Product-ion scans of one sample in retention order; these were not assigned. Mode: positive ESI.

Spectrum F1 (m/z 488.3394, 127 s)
158.961		3
216.936		3
226.953		6
232.129		3
238.919		5
351.199		5
351.705		3
354.986		3
402.817		4
412.210		3
420.899		3
437.253		3
447.131		4
448.296		5
450.305		4
452.805		3
477.337		4
477.824		3
485.350		4
485.382		7
486.210		5
488.333		100

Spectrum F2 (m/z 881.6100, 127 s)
158.966		22
200.963		28
226.951		100
228.959		24
269.957		28
310.037		21
342.925		24
362.924		22
394.895		24
406.227		25
415.263		24
430.906		42
442.865		22
583.248		46
584.269		22
612.939		22
625.271		23
703.947		24
748.857		25
785.353		24
877.481		36
879.479		46

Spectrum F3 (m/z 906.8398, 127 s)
158.965		11
216.921		10
226.951		100
229.122		11
362.927		24
413.237		10
420.120		9
430.909		19
498.898		18
522.608		10
566.896		26
575.374		10
634.874		28
638.876		12
688.502		9
702.861		16
770.858		12
772.499		10
803.811		9
838.847		14
904.504		15
906.836		11

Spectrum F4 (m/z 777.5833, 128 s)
90.976		55
158.962		42
226.947		75
266.286		53
310.267		43
341.127		42
362.925		46
378.905		45
497.206		44
507.412		46
510.344		46
522.592		69
532.862		43
578.836		44
636.883		42
718.893		58
732.587		43
773.610		100
774.426		44
774.508		46
774.636		46
774.869		47

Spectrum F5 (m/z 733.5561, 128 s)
158.965		34
174.951		44
199.973		31
226.949		71
300.763		34
311.161		35
322.869		39
362.931		38
397.020		27
425.171		40
430.909		100
447.903		37
494.562		28
496.585		31
498.883		37
628.731		44
634.878		31
654.431		30
661.400		28
684.405		30
712.551		55
731.800		31

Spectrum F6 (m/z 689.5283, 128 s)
152.960		35
163.150		29
172.117		43
226.950		100
232.914		35
278.851		47
280.962		31
336.957		41
368.234		37
450.954		36
488.457		29
502.872		32
539.355		29
576.872		38
599.783		30
646.391		31
648.893		33
686.438		67
686.521		30
686.946		40
687.369		31
687.413		29

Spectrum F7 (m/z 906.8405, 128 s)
158.965		33
226.950		100
232.920		21
294.929		34
362.842		20
362.922		56
387.371		17
428.687		21
430.911		62
498.901		20
508.161		21
566.887		44
634.878		38
662.772		18
702.863		32
709.139		17
737.989		20
770.848		49
803.322		17
817.515		19
838.839		18
904.690		25

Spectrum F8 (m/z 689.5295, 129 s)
121.097		27
206.052		46
216.917		32
226.951		100
239.170		35
252.878		38
273.186		31
333.098		37
362.911		35
365.363		29
417.904		32
430.906		37
437.296		35
456.838		29
522.809		28
620.515		35
621.449		58
622.750		38
645.478		34
673.414		30
674.577		30
686.946		28

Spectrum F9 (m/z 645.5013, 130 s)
77.898		61
158.962		73
173.100		36
226.948		56
240.906		37
242.918		42
262.899		33
291.107		41
430.914		40
442.865		36
487.994		34
508.155		39
566.287		34
576.268		38
588.294		39
611.925		38
638.911		38
642.347		43
642.414		100
642.922		36
643.427		61
643.941		37

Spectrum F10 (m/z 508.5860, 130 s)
144.874		29
158.956		30
166.091		34
185.133		37
226.948		71
242.278		31
256.258		58
272.762		34
284.296		53
301.169		29
306.895		100
308.891		37
310.301		31
314.911		32
396.436		35
430.947		31
439.134		28
466.314		31
490.548		31
499.444		29
505.377		42
506.501		44

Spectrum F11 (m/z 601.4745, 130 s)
90.978		14
158.963		28
226.951		39
230.931		16
232.913		15
243.899		13
262.131		13
263.138		13
288.920		15
309.915		16
362.910		22
363.926		16
392.345		14
401.253		12
430.905		16
532.348		16
580.418		15
598.393		100
598.480		20
598.894		50
599.400		16
599.903		48

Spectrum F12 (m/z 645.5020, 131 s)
158.961		100
226.950		75
227.956		65
228.016		39
301.277		40
306.893		60
307.863		40
345.216		39
362.920		39
380.880		41
430.919		73
442.872		86
444.884		65
510.285		43
599.904		42
641.668		46
642.421		81
642.570		50
642.925		39
643.015		41
643.570		58
643.606		41

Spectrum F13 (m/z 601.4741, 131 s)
45.989		44
158.963		96
164.914		47
223.096		25
226.948		60
294.935		28
362.923		63
402.296		32
430.909		78
463.192		28
488.326		28
522.588		36
544.391		34
553.217		27
558.572		27
567.360		27
598.180		30
598.389		97
598.898		100
599.397		80
599.875		30
599.910		27

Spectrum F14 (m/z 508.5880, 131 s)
158.965		73
166.092		71
199.225		56
226.946		100
256.271		44
268.302		74
270.280		63
270.319		55
284.298		63
298.919		74
302.785		59
307.821		48
336.902		51
374.074		67
385.360		48
419.820		49
445.014		52
447.318		48
468.493		51
505.589		59
506.568		78

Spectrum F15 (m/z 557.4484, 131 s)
123.037		17
158.962		14
216.921		12
226.951		15
277.692		24
292.726		17
295.926		20
301.287		16
372.271		16
397.857		16
418.907		20
420.894		19
490.263		17
542.897		25
554.262		20
554.366		100
554.605		19
554.868		99
555.213		18
555.374		22
555.438		11
555.872		22

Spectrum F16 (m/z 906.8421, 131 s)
90.972		10
158.959		16
226.950		100
227.956		22
294.938		16
295.016		10
334.928		10
343.211		10
362.924		44
363.921		10
430.915		12
431.924		10
467.778		9
498.904		20
514.868		10
522.599		10
634.880		37
702.863		35
770.844		38
838.836		11
903.713		11
906.849		14

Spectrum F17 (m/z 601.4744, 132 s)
164.917		15
165.104		15
176.929		15
205.046		22
226.949		100
263.122		15
301.209		18
325.199		17
362.924		52
430.915		41
446.251		18
447.252		15
468.839		17
482.307		15
498.893		23
523.496		20
551.414		16
598.393		82
598.466		17
598.503		18
598.901		81
599.411		50

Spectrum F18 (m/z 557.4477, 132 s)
120.997		22
197.921		22
200.954		26
216.928		34
226.957		28
271.890		22
298.328		24
324.381		22
354.895		29
363.936		23
368.981		28
385.283		37
391.839		22
422.869		24
488.407		18
513.286		32
540.550		25
554.368		75
554.872		100
555.371		35
555.914		32

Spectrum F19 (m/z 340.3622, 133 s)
88.110		40
118.967		39
137.134		34
177.945		53
254.283		54
261.045		51
273.915		36
274.156		40
298.308		100
338.338		86

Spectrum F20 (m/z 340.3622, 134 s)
121.097		5
255.289		4
258.281		7
269.954		5
282.737		5
296.324		5
321.326		6
337.338		5
338.343		8
340.357		100

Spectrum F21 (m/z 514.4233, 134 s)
226.948		39
235.131		21
242.924		19
243.944		21
269.293		21
294.975		21
310.913		23
312.843		22
334.765		23
381.300		27
443.786		23
444.802		24
449.317		25
510.843		28
512.709		29
514.417		100

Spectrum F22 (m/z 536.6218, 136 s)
158.961		90
264.927		100
270.315		78
279.164		55
284.328		67
301.170		52
308.890		58
332.804		53
371.173		63
415.922		92
430.929		55
465.250		55
469.113		55
490.122		53
502.879		58
521.537		52
533.362		49
533.413		52
533.546		78
533.579		52
534.328		53
534.588		51

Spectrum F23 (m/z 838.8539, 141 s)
158.961		13
217.082		6
226.950		100
227.958		10
228.954		7
260.893		7
294.937		12
353.263		7
362.925		24
430.911		33
431.934		6
498.917		17
502.885		8
566.888		22
634.875		21
702.861		32
703.867		8
722.686		7
767.922		7
770.861		13
836.456		11
838.855		8

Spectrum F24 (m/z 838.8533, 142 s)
76.103		6
158.959		14
216.938		6
226.950		100
272.949		7
294.940		6
362.924		29
427.896		6
430.914		23
431.912		9
498.899		17
499.901		7
566.886		29
613.470		12
634.871		11
702.867		31
703.876		15
708.858		6
770.836		12
835.464		7
836.462		7
838.844		7

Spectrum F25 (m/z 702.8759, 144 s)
90.976		6
158.963		50
218.918		8
226.950		100
228.263		7
228.958		12
294.941		24
316.939		6
328.170		7
357.712		8
362.929		30
385.888		7
430.912		81
431.916		7
498.903		14
503.425		7
531.797		7
566.890		26
568.893		6
633.462		8
635.924		7
698.983		8

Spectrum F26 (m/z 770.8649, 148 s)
82.962		6
158.962		23
216.918		6
221.033		5
226.949		100
263.124		7
294.932		11
306.894		6
362.928		30
366.846		6
413.285		7
428.215		6
430.912		17
471.865		7
476.915		6
498.903		28
566.888		27
567.893		9
568.909		7
634.874		15
702.860		8
739.647		6

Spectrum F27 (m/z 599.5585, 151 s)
140.141		100
214.916		16
232.927		23
250.932		15
295.926		15
334.914		15
339.994		17
348.292		19
374.300		58
378.945		15
389.706		18
418.839		16
456.216		15
460.411		88
462.905		16
471.804		17
486.428		22
487.421		21
488.427		46
556.256		19
562.800		17
590.979		15

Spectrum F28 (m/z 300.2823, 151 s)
140.141		68
160.922		23
172.921		21
182.962		33
198.934		17
200.972		35
209.146		18
216.910		43
217.912		26
218.908		25
218.983		30
233.930		23
234.919		21
252.929		24
257.933		22
260.971		49
261.183		31
261.977		44
263.733		25
275.946		24
278.986		100
298.348		18

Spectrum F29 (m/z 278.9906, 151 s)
144.906		9
149.147		7
154.949		12
156.887		10
170.940		13
182.964		16
183.966		10
188.018		11
188.956		9
198.939		52
199.941		13
214.921		14
216.950		100
217.950		11
218.911		9
232.924		11
234.961		35
236.956		8
239.964		10
241.207		7
254.930		8
277.259		7

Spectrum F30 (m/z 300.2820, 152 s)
140.142		100
144.910		38
146.907		27
171.126		43
182.963		36
198.941		31
209.153		28
214.916		48
216.909		28
228.940		29
232.925		32
234.921		68
235.161		50
236.926		29
250.931		27
252.931		29
254.932		36
257.938		35
260.976		49
263.731		51
274.926		38
278.986		74

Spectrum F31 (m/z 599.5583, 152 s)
140.141		100
150.001		19
198.937		36
214.919		60
216.948		26
232.929		42
296.927		19
344.871		30
348.285		30
374.301		39
388.253		21
460.408		87
474.828		29
486.423		36
487.424		20
488.422		48
506.521		17
512.672		18
519.831		18
543.125		28
558.879		19
568.666		22

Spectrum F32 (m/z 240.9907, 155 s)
134.981		15
140.949		9
141.956		7
162.973		100
164.968		16
179.000		8
180.984		40
185.874		7
186.918		12
191.946		9
193.040		9
198.935		12
199.130		9
200.976		8
221.968		7
224.899		7
226.999		8
228.958		8
229.040		7
231.933		8
232.890		7
234.961		11

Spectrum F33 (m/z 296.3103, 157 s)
128.142		15
133.954		17
140.143		65
140.917		36
158.927		37
162.975		14
179.040		16
185.195		21
186.917		24
194.967		15
204.892		16
214.916		100
215.040		15
220.884		14
232.928		94
233.915		17
250.937		51
254.926		16
264.934		19
270.925		18
275.108		15
278.911		17

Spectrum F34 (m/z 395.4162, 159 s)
140.142		100
141.147		30
141.960		29
219.054		37
269.999		30
287.962		34
295.937		39
297.850		32
319.151		31
332.087		37
339.865		31
340.867		45
341.374		35
345.949		31
347.870		44
356.047		40
356.190		45
366.328		34
372.794		31
377.339		37
388.677		31
388.838		41

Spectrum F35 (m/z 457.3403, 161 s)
140.148		15
157.171		17
252.097		15
261.118		17
328.181		31
342.195		17
344.209		25
345.191		16
356.211		61
358.221		92
359.220		15
360.224		50
361.235		18
382.237		17
395.413		30
396.416		15
435.191		16
439.281		17
441.287		16
453.298		36
454.310		18
455.315		100

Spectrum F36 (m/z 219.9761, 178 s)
80.920		7
104.936		6
132.938		12
133.943		7
134.955		100
135.892		8
135.956		23
136.953		16
151.924		10
152.962		12
167.943		8
176.943		7
177.949		7
178.945		70
179.946		9
180.942		13
196.954		24
198.955		12
202.036		10
205.887		10
206.917		7
214.920		7

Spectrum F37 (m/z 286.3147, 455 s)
131.969		61
147.010		56
152.943		63
220.932		48
222.897		47
251.197		49
283.916		57
284.289		100

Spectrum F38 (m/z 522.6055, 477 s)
158.965		69
227.122		90
271.323		72
327.194		74
389.864		83
390.729		100
405.201		86
461.259		76
481.211		64
496.857		67

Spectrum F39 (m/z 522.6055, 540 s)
235.137		79
256.282		66
270.274		79
270.312		100
284.285		93
322.873		71
333.946		87
344.810		64
455.769		73
459.004		64
462.974		79
463.291		79
467.791		62
479.390		71
489.325		66
506.234		71
520.580		79

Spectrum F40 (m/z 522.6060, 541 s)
263.117		57
270.316		92
276.937		69
320.863		60
357.848		57
426.914		58
449.831		58
480.394		71
483.828		69
494.331		58
498.495		75
512.776		55
517.954		57
519.354		58
520.575		100
520.861		63

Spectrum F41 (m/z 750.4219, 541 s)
226.949		11
243.956		8
253.096		8
269.251		10
288.922		8
313.293		9
333.343		9
450.853		9
495.562		8
507.180		8
587.071		9
653.307		10
694.352		5
709.372		100
710.379		44
711.060		8
711.380		47
712.382		18
713.392		9
715.392		9
731.527		8

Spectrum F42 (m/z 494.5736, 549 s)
90.973		54
130.940		45
156.927		58
158.015		50
217.038		45
226.903		46
226.958		53
228.287		62
242.283		45
288.920		85
289.924		56
338.237		60
362.919		100
381.295		92
382.316		49
397.227		59
415.266		60
452.313		58
455.124		91
470.214		46
472.712		77
481.407		47

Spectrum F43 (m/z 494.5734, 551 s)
136.087		30
165.160		32
226.953		31
270.314		28
288.925		74
294.947		33
346.075		31
356.908		36
362.915		26
381.295		100
382.295		64
384.307		32
455.128		28
489.665		29
492.218		28

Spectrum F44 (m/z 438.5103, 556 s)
183.027		56
226.951		100
333.874		60
372.164		59
390.846		54
423.724		53

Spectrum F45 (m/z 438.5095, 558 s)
242.287		4
249.113		5
270.320		5
292.863		4
302.184		4
316.830		5
322.892		6
374.198		4
379.825		6
438.503		100

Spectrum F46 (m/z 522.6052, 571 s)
111.007		50
162.903		42
184.892		55
270.308		100
271.309		40
285.848		47
304.172		41
320.859		73
337.853		39
371.772		41
388.843		80
390.838		45
449.941		51
456.857		67
457.006		43
466.879		42
486.946		39
495.309		55
504.735		45
518.891		47
520.573		55
521.083		40

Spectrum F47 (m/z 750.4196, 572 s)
117.068		4
128.954		3
158.967		4
226.956		3
252.877		3
287.081		3
315.050		3
462.272		4
480.912		4
509.463		4
522.597		7
618.424		3
659.268		3
693.322		5
694.352		3
696.341		3
709.378		100
709.477		7
710.381		36
711.379		52
712.379		20
713.394		8

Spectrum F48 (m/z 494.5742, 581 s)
153.004		22
158.962		39
197.017		28
226.952		100
242.291		37
243.279		20
263.126		24
287.995		27
288.925		20
294.937		43
362.924		22
381.294		53
395.253		30
421.278		30
428.882		22
430.908		23
456.245		26
457.143		27
468.166		23
471.791		24
472.348		26
491.300		23

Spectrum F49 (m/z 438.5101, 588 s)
109.097		78
156.986		85
186.216		80
212.235		93
266.852		93
268.839		100
299.208		78
371.158		63

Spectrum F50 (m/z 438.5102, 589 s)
180.187		80
185.887		100
190.043		64
214.250		78
215.268		63
242.288		76
288.922		68
301.172		73
329.234		59
330.236		61
367.208		71
405.825		59
406.194		69

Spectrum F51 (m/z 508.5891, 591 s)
145.100		9
153.029		7
185.101		7
226.952		17
238.900		8
303.888		6
381.300		6
438.498		6
439.027		7
463.364		6
506.590		10
508.582		100

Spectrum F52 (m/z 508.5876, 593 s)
150.970		43
188.101		67
190.900		40
226.954		100
256.304		54
306.888		71
312.828		59
327.061		44
352.896		45
370.170		46
428.894		52
439.161		49
442.858		46
443.795		46
471.139		54
475.321		57
500.408		44
505.438		48
506.562		40

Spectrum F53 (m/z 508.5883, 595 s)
158.965		39
184.890		36
211.208		38
226.951		82
240.889		39
252.875		34
256.296		34
269.306		45
270.308		36
284.282		39
284.328		35
306.891		100
308.895		44
341.198		35
453.792		34
471.143		49
472.777		45
506.329		34
506.568		30

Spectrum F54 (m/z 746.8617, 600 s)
133.085		1
200.954		3
226.953		4
252.881		1
269.110		2
367.281		2
456.874		1
571.468		2
636.823		2
639.287		1
652.601		1
653.312		2
658.972		1
693.346		10
694.354		2
695.344		2
709.379		100
710.384		38
710.678		1
711.378		25
718.995		2
744.851		2

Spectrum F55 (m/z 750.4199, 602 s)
523.203		1
631.435		1
637.299		1
653.307		2
654.327		1
655.304		2
692.412		1
693.341		6
694.354		5
695.355		2
696.336		1
709.378		100
709.493		1
710.381		43
711.379		47
712.380		14
713.383		4
714.387		2
734.378		1
746.838		2
747.859		1

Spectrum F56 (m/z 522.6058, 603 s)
135.055		35
184.886		32
204.883		33
211.994		32
216.926		30
226.951		32
228.819		29
242.925		31
268.310		33
270.312		100
271.317		53
316.659		43
320.863		50
320.934		33
325.277		38
337.922		32
386.851		27
388.844		29
456.838		42
520.329		35
520.574		56
520.787		44

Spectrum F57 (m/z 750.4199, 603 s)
158.962		1
226.950		2
653.320		3
655.311		2
656.328		2
693.344		5
694.348		2
695.349		2
696.346		2
708.508		1
709.377		100
710.381		59
710.587		2
711.096		1
711.378		56
712.382		28
713.381		4
714.386		2

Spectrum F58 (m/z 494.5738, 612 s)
158.962		55
173.132		38
226.948		100
242.284		59
256.125		35
270.290		31
271.321		33
286.208		39
288.933		37
294.937		28
299.373		31
311.175		46
362.927		49
381.296		33
413.254		25
427.814		28
448.797		37
465.779		28
470.947		41
476.931		39
492.398		31
492.535		32

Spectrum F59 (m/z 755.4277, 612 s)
226.949		2
242.925		3
388.213		3
430.920		2
498.898		2
521.230		2
523.224		3
655.315		4
656.321		3
694.351		2
695.344		6
696.359		4
709.379		4
710.381		39
711.276		2
711.378		100
712.379		66
713.382		12
714.381		4
715.377		2
751.393		2
752.402		4

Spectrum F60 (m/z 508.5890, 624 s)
226.945		51
235.130		50
238.905		54
244.926		51
252.870		64
256.262		53
256.295		100
270.313		50
277.171		57
302.165		50
304.981		64
306.898		51
307.904		62
308.893		62
337.186		72
346.787		64
374.878		54
377.964		61
409.271		58
442.858		56
444.988		69
505.257		65

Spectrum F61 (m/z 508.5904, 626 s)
154.079		67
226.951		93
231.889		49
240.277		53
256.297		100
257.302		61
270.310		48
278.180		56
278.871		60
288.360		51
288.911		68
306.889		63
308.886		51
367.795		52
369.905		80
374.894		52
386.063		68
392.827		64
453.799		60
463.817		67
492.460		61
506.550		69

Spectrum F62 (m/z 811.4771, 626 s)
159.002		37
183.186		46
203.061		39
226.951		81
238.906		40
252.864		41
270.899		39
270.985		72
298.919		34
362.937		37
392.839		41
430.910		72
555.220		100
583.254		66
584.251		49
695.688		46
709.404		55
744.844		37
746.899		41
758.689		34
776.295		36
809.503		35

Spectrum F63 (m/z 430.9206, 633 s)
73.895		5
158.962		26
184.876		5
226.950		100
227.951		10
228.956		10
252.868		6
294.936		5
320.861		8
362.182		5
362.918		5
387.335		5
393.308		5
428.238		5
428.311		5
429.314		8

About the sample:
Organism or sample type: Cyanobacteria
Instrument: maXis
Preparation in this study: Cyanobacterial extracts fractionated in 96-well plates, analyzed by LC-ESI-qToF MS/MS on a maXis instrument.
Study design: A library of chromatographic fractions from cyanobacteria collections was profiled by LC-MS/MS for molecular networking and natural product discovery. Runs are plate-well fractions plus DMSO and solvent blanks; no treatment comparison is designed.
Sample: method: LC-ESI-qToF MS/MS, maXis
Data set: Cyanobacteria
